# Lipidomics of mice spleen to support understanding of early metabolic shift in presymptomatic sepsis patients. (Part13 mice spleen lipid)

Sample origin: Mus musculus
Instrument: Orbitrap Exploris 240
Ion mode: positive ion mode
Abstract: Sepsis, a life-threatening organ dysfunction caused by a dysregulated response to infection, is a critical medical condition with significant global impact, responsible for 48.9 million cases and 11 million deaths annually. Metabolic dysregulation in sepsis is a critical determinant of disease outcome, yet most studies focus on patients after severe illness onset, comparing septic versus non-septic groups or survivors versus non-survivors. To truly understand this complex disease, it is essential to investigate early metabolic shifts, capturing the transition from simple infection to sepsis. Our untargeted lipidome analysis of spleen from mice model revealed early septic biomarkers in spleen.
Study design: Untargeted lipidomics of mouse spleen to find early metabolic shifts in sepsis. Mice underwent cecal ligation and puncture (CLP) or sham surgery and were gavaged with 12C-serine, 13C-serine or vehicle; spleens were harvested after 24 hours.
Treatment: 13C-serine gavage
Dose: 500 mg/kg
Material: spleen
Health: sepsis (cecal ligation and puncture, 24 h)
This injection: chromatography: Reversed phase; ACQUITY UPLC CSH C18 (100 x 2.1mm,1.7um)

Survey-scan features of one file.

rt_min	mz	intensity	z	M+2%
13.54	667.528	4.3e5	-	-
13.54	691.529	4.2e5	-	-
13.54	576.535	3.9e5	-	-
13.54	663.575	3.3e5	-	-
13.54	1221.346	2.6e5	1	-
13.54	590.551	2.6e5	-	-
13.54	683.500	2.5e5	-	-
13.54	1236.262	2.2e5	1	-
13.54	1447.160	2.0e5	-	-
13.54	239.149	2.0e5	-	-
13.55	752.561	5.2e5	-	-
13.55	662.572	4.8e5	-	-
13.55	753.564	4.4e5	-	-
13.55	686.572	4.3e5	-	-
13.55	684.203	3.8e5	-	-
13.55	452.394	2.0e5	-	-
13.55	463.130	1.8e5	-	-
13.56	730.574	1.6e6	1	-
13.56	1058.255	1.1e6	1	100
13.56	908.281	8.9e5	1	70
13.56	1115.319	4.9e5	-	-
13.56	1387.192	3.6e5	-	-
13.56	1217.902	3.3e5	-	-
13.56	1117.321	3.2e5	-	-
13.56	703.214	2.1e5	-	-
13.56	554.176	2.0e5	-	-
13.57	1008.355	1.8e6	1	60
13.57	1007.344	1.1e6	-	-
13.57	990.241	8.5e5	-	-
13.57	811.604	4.6e5	-	-
13.59	892.298	1.7e6	1	60
13.59	826.667	8.3e5	-	-
13.60	972.733	1.4e6	-	-
13.60	1372.360	9.5e5	-	-
13.60	876.684	9.0e5	-	-
13.60	1371.362	6.9e5	-	-
13.60	1161.343	6.8e5	-	-
13.60	512.416	5.1e5	-	-
13.61	1149.192	1.9e6	-	-
13.61	1173.339	1.8e6	-	-
13.61	1111.287	1.8e6	-	-
13.61	268.978	1.7e6	-	-
13.61	355.070	1.7e6	1	-
13.61	824.615	1.7e6	1	-
13.61	285.010	1.3e6	-	-
13.61	806.606	1.2e6	1	-
13.61	897.637	1.1e6	-	-
13.61	225.043	9.5e5	-	-
13.61	360.028	8.8e5	-	-
13.61	286.836	8.7e5	-	-
13.61	1133.300	8.2e5	-	-
13.61	287.085	7.3e5	-	-
13.61	903.653	7.2e5	-	-
13.61	227.449	6.8e5	-	-
13.61	429.089	6.0e5	-	-
13.61	665.460	5.0e5	-	-
13.61	445.120	4.7e5	-	-
13.62	1250.283	1.3e6	-	-
13.62	800.654	8.5e5	-	-
13.62	300.144	6.5e5	-	-
13.63	818.193	1.1e6	1	-
13.63	1198.219	1.1e6	-	-
13.65	693.564	1.8e6	1	-
13.65	1194.220	1.7e6	-	-
13.65	980.333	1.6e6	-	-
13.65	953.302	1.5e6	1	-
13.65	1162.281	1.3e6	1	81
13.65	952.301	1.3e6	-	-
13.65	681.484	1.3e6	-	-
13.65	817.193	1.1e6	-	-
13.65	982.331	1.1e6	1	-
13.65	688.608	9.0e5	-	-
13.65	838.627	3.4e5	-	-
13.66	1120.221	7.5e5	1	-
13.66	1118.225	5.9e5	1	-
13.66	653.467	5.7e5	-	-
13.66	1175.976	5.6e5	-	-
13.66	1175.281	5.3e5	-	-
13.66	625.516	4.5e5	-	-
13.66	1296.343	3.9e5	-	-
13.66	1298.342	3.3e5	-	-
13.66	468.389	2.7e5	-	-
13.67	646.577	1.1e6	1	-
13.67	1177.282	7.5e5	-	-
13.67	659.483	6.2e5	-	-
13.67	565.567	5.7e5	-	-
13.67	628.587	5.3e5	1	-
13.67	1179.287	4.6e5	-	-
13.67	732.589	4.5e5	1	-
13.67	1141.205	3.9e5	-	-
13.67	1209.278	3.1e5	-	-
13.67	1220.037	3.0e5	-	-
13.67	556.442	2.8e5	-	-
13.67	852.685	2.3e5	-	-
13.67	452.395	1.8e5	-	-
13.68	651.532	1.7e6	1	-
13.68	629.551	8.1e5	1	-
13.68	1133.276	7.7e5	-	-
13.68	1132.274	6.5e5	-	-
13.68	892.744	3.4e5	-	-
13.68	674.608	2.6e5	-	-
13.68	370.404	1.7e5	-	-
13.69	1442.256	1.1e6	1	-
13.69	1186.018	4.5e5	1	-
13.69	777.235	3.1e5	-	-
13.69	756.591	3.0e5	-	-
13.69	1268.253	2.2e5	1	82
13.70	842.663	1.6e6	1	15
13.70	1386.193	1.5e6	-	-
13.70	839.700	4.2e5	1	-
13.70	1392.190	3.8e5	1	-
13.70	1428.235	1.9e5	1	-
13.70	1207.294	1.8e5	-	-
13.71	612.556	1.7e6	1	-
13.71	633.486	1.2e6	1	13
13.71	782.607	6.2e5	1	-
13.71	640.587	4.3e5	-	-
13.71	1414.221	2.9e5	1	-
13.71	654.604	2.2e5	-	-
13.71	672.593	2.1e5	-	-
13.71	677.548	2.1e5	-	-
13.72	1108.895	2.5e5	1	-
13.72	771.638	2.3e5	-	-
13.73	892.679	1.8e6	1	20
13.73	690.603	9.2e5	1	-
13.73	950.326	8.4e5	-	-
13.73	704.618	8.0e5	1	-
13.73	1324.171	5.9e5	1	108
13.73	964.333	4.6e5	1	-
13.73	645.544	2.3e5	-	-
13.73	1122.222	2.3e5	-	-
13.74	951.327	8.9e5	-	-
13.74	1338.188	5.0e5	1	-
13.74	978.354	3.7e5	1	-
13.74	702.214	2.5e5	-	-
13.74	760.463	2.2e5	-	-
13.75	929.221	9.7e5	-	-
13.75	866.664	9.1e5	1	-
13.75	1208.281	3.1e5	-	-
13.75	744.671	2.9e5	-	-
13.75	1210.275	2.8e5	-	-
13.75	520.333	1.7e5	-	-
13.77	968.316	1.9e6	-	-
13.77	889.233	1.5e6	1	78
13.77	688.611	1.3e6	1	-
13.77	945.199	1.1e6	1	90
13.77	930.218	1.0e6	-	-
13.77	931.221	9.7e5	1	36
13.77	643.528	7.8e5	1	-
13.77	970.315	6.1e5	1	-
13.77	908.279	5.7e5	1	72
13.77	1165.283	5.5e5	-	-
13.77	653.572	5.0e5	1	-
13.77	817.193	3.7e5	1	76
13.77	716.642	3.0e5	-	-
13.77	295.957	1.9e5	-	-
13.78	638.572	1.2e6	1	-
13.78	1133.274	8.0e5	-	-
13.78	1132.273	6.6e5	-	-
13.78	746.326	5.9e5	1	-
13.78	1243.172	5.6e5	1	-
13.78	601.517	4.3e5	-	-
13.78	1446.160	4.2e5	1	-
13.78	1025.217	3.1e5	1	-
13.78	1023.217	2.8e5	-	-
13.78	579.535	2.2e5	-	-
13.78	730.353	2.2e5	-	-
13.78	432.280	2.0e5	-	-
13.78	278.893	1.8e5	-	-
13.80	1058.255	1.8e6	1	98
13.80	1114.314	5.1e5	1	-
13.80	848.718	3.5e5	-	-
13.80	918.695	1.8e5	-	-
13.80	549.507	1.7e5	-	-
13.81	1116.319	6.0e5	1	-
13.81	528.410	2.3e5	-	-
13.81	625.237	1.9e5	-	-
13.82	594.582	1.9e6	1	12
13.82	616.564	1.5e6	1	-
13.82	620.598	1.4e6	1	-
13.82	868.680	1.2e6	1	17
13.82	576.572	7.5e5	1	-
13.82	667.671	6.4e5	1	-
13.82	774.601	5.5e5	1	-
13.82	693.688	4.3e5	1	-
13.82	643.582	3.7e5	-	-
13.82	1427.228	3.6e5	1	83
13.82	1199.138	3.0e5	-	-
13.82	624.236	2.8e5	-	-
13.82	1345.240	2.0e5	-	-
13.82	1101.303	1.7e5	-	-
13.83	1220.254	1.3e6	1	46
13.83	1142.222	9.1e5	1	-
13.83	1372.165	4.7e5	1	-
13.83	696.239	2.7e5	-	-
13.83	1370.165	2.6e5	1	-
13.83	1197.138	2.4e5	1	-
13.83	1202.225	2.2e5	1	-
13.83	759.568	2.1e5	-	-
13.83	1141.738	2.0e5	-	-
13.83	1042.227	2.0e5	1	108
13.83	704.519	1.8e5	-	-
13.83	721.507	1.6e5	-	-
13.84	1278.222	1.7e6	-	-
13.84	722.528	1.7e6	1	-
13.84	1204.239	1.4e6	1	107
13.84	848.638	1.1e6	1	34
13.84	1218.256	1.1e6	1	-
13.84	792.670	9.8e5	1	-
13.84	1134.349	6.6e5	-	-
13.84	1257.106	6.4e5	1	-
13.84	1102.319	4.8e5	-	-
13.84	1039.249	3.6e5	1	-
13.84	883.771	3.6e5	1	-
13.84	869.755	3.5e5	1	-
13.84	1263.192	3.4e5	-	-
13.84	1244.139	2.9e5	-	-
13.84	900.650	2.8e5	-	-
13.84	1262.193	2.6e5	-	-
13.84	855.739	2.6e5	-	-
13.84	1217.237	2.0e5	-	-
13.84	470.369	2.0e5	-	-
13.85	837.681	5.8e5	1	-
13.85	659.502	4.5e5	-	-
13.85	800.617	3.8e5	-	-
13.85	1160.362	3.5e5	1	-
13.85	1271.259	3.5e5	-	-
13.85	570.458	2.7e5	-	-
13.85	1158.364	2.7e5	-	-
13.85	600.468	1.7e5	-	-
13.85	611.628	1.7e5	-	-
13.85	396.332	1.6e5	-	-
13.87	789.684	1.5e6	1	17
13.87	1445.382	8.2e5	1	75
13.87	1444.382	4.9e5	-	-
13.87	822.623	3.9e5	1	-
13.87	1323.326	3.5e5	1	89
13.87	950.802	3.5e5	-	-
13.87	766.655	3.5e5	1	-
13.87	610.185	2.7e5	-	-
13.87	1322.324	2.4e5	-	-
13.87	955.758	2.2e5	-	-
13.87	424.363	2.1e5	-	-
13.87	529.462	1.8e5	-	-
13.88	1069.240	7.7e5	1	55
13.88	1268.261	6.9e5	1	-
13.88	1068.238	6.7e5	-	-
13.88	1286.271	5.7e5	1	-
13.88	304.300	3.3e5	-	-
13.88	922.770	2.6e5	-	-
13.88	1333.222	2.0e5	-	-
13.88	696.650	1.8e5	-	-
13.88	1339.884	1.6e5	-	-
13.89	1054.222	1.1e6	1	84
13.89	701.409	4.9e5	-	-
13.89	1052.208	4.5e5	-	-
13.89	1284.274	3.7e5	-	-
13.89	628.195	2.5e5	-	-
13.89	1210.272	2.2e5	1	-
13.90	684.570	1.6e6	1	-
13.90	705.688	8.3e5	1	-
13.91	642.579	8.7e5	-	-
13.92	620.598	1.5e6	1	-
13.92	1104.316	1.1e6	1	-
13.92	1118.330	9.7e5	1	-
13.92	1442.257	8.6e5	-	-
13.92	285.010	5.2e5	-	-
13.92	305.081	5.0e5	-	-
13.92	297.083	4.2e5	-	-
13.92	388.254	3.8e5	-	-
13.93	1241.272	1.8e6	1	-
13.93	1247.355	1.7e6	-	-
13.93	1312.195	1.7e6	1	48
13.93	1224.527	1.4e6	-	-
13.93	764.574	1.2e6	1	-
13.93	1206.323	1.1e6	-	-
13.93	355.070	9.9e5	-	-
13.93	1368.260	8.5e5	1	55
13.93	1391.191	7.3e5	-	-
13.93	305.591	6.1e5	-	-
13.93	1366.261	6.1e5	1	-
13.93	305.581	5.9e5	-	-
13.93	305.342	5.8e5	-	-
13.93	305.091	5.6e5	-	-
13.93	225.043	4.2e5	-	-
13.93	628.552	4.0e5	-	-
13.93	372.102	3.6e5	-	-
13.94	1176.299	1.8e6	1	56
13.94	1185.305	1.7e6	1	98
13.94	203.086	1.7e6	-	-
13.94	359.028	1.5e6	-	-
13.94	299.062	1.3e6	-	-
13.94	1310.198	1.0e6	1	-
13.94	1162.284	8.7e5	1	-
13.94	227.451	6.6e5	-	-
13.94	1157.181	5.5e5	-	-
13.94	1234.357	5.0e5	-	-
13.94	751.561	4.5e5	-	-
13.94	356.070	4.2e5	-	-
13.94	685.204	3.0e5	-	-
13.95	1140.207	8.8e5	1	-
13.95	268.978	7.1e5	-	-
13.95	1235.361	6.8e5	1	-
13.95	823.666	6.5e5	-	-
13.96	1387.290	6.7e5	-	-
13.96	1285.275	5.6e5	-	-
13.96	1354.254	3.6e5	-	-
13.97	1443.257	1.3e6	1	77
13.97	1082.373	1.2e6	-	-
13.97	828.650	1.0e6	1	-
13.97	937.307	9.5e5	1	-
13.97	1084.377	9.3e5	1	-
13.97	936.306	9.1e5	-	-
13.97	983.296	8.1e5	-	-
13.97	998.288	7.8e5	1	75
13.97	1332.224	7.6e5	-	-
13.97	1264.206	7.3e5	-	-
13.97	1278.222	7.3e5	1	79
13.97	1242.171	6.5e5	-	-
13.97	833.604	5.8e5	-	-
13.97	1298.234	5.8e5	-	-
13.97	964.251	5.5e5	-	-
13.97	224.128	4.7e5	-	-
13.97	565.353	2.3e5	-	-
13.98	564.644	1.9e6	1	-
13.98	1113.339	1.3e6	1	60
13.98	1112.339	1.1e6	-	-
13.98	984.294	8.4e5	1	-
13.98	750.558	7.3e5	-	-
13.98	1081.362	5.3e5	-	-
13.98	665.461	3.9e5	-	-
13.98	1310.293	3.5e5	-	-
13.98	1341.337	3.0e5	-	-
13.98	1308.293	2.7e5	-	-
14.00	1390.192	1.1e6	-	-
14.00	701.409	6.1e5	-	-
14.00	1357.254	3.9e5	-	-
14.00	758.223	3.7e5	-	-
14.00	1392.189	3.7e5	-	-
14.00	1252.219	3.1e5	-	-
14.00	966.317	3.1e5	1	-
14.00	1372.364	2.2e5	-	-
14.00	1195.228	1.8e5	-	-
14.00	350.892	1.7e5	-	-
14.00	327.201	1.7e5	-	-
14.01	1323.323	9.8e5	-	-
14.01	744.241	5.6e5	1	75
14.01	752.563	2.7e5	-	-
14.01	1159.364	2.1e5	-	-
14.01	1340.336	1.8e5	-	-
14.02	808.622	3.1e5	-	-
14.02	803.672	2.6e5	-	-
14.02	788.479	2.3e5	-	-
14.02	1039.251	2.0e5	-	-
14.03	1140.733	1.3e6	1	32
14.03	1102.318	1.3e6	1	75
14.03	1116.337	1.0e6	1	-
14.03	1199.137	7.9e5	1	44
14.03	776.653	6.7e5	1	-
14.03	1079.237	6.3e5	-	-
14.03	1067.644	6.1e5	1	-
14.03	1197.139	5.8e5	1	-
14.03	1202.225	4.3e5	-	-
14.03	1177.037	2.7e5	-	-
14.03	1040.255	2.5e5	-	-
14.03	1084.668	2.3e5	-	-
14.03	668.620	2.1e5	-	-
14.03	652.671	1.9e5	-	-
14.03	696.651	1.7e5	-	-
14.03	596.599	1.6e5	-	-
14.04	1218.255	1.9e6	1	-
14.04	1080.234	8.8e5	1	71
14.04	593.598	8.7e5	1	-
14.04	1095.217	7.4e5	1	100
14.04	1119.331	5.3e5	1	-
14.04	1161.184	4.9e5	1	-
14.04	1217.236	2.8e5	-	-
14.04	1371.365	2.2e5	-	-
14.04	1247.283	1.9e5	-	-
14.04	611.185	1.8e5	-	-
14.05	666.687	8.2e5	1	-
14.05	1159.181	3.8e5	1	-
14.05	812.697	2.7e5	-	-
14.05	615.580	2.3e5	-	-
14.05	834.679	1.8e5	-	-
14.06	966.226	1.1e6	1	89
14.06	686.203	1.6e5	-	-
14.07	1000.290	4.8e5	-	-
14.07	677.548	3.2e5	1	-
14.08	672.594	3.5e5	1	-
14.08	878.699	3.2e5	1	-
14.08	828.686	2.4e5	-	-
14.08	760.666	2.1e5	-	-
14.08	706.496	1.7e5	-	-
14.09	624.629	7.3e5	1	-
14.09	653.548	3.7e5	1	-
14.09	648.593	2.7e5	-	-
14.09	758.606	2.5e5	1	-
14.09	666.641	2.4e5	-	-
14.09	892.542	1.9e5	-	-
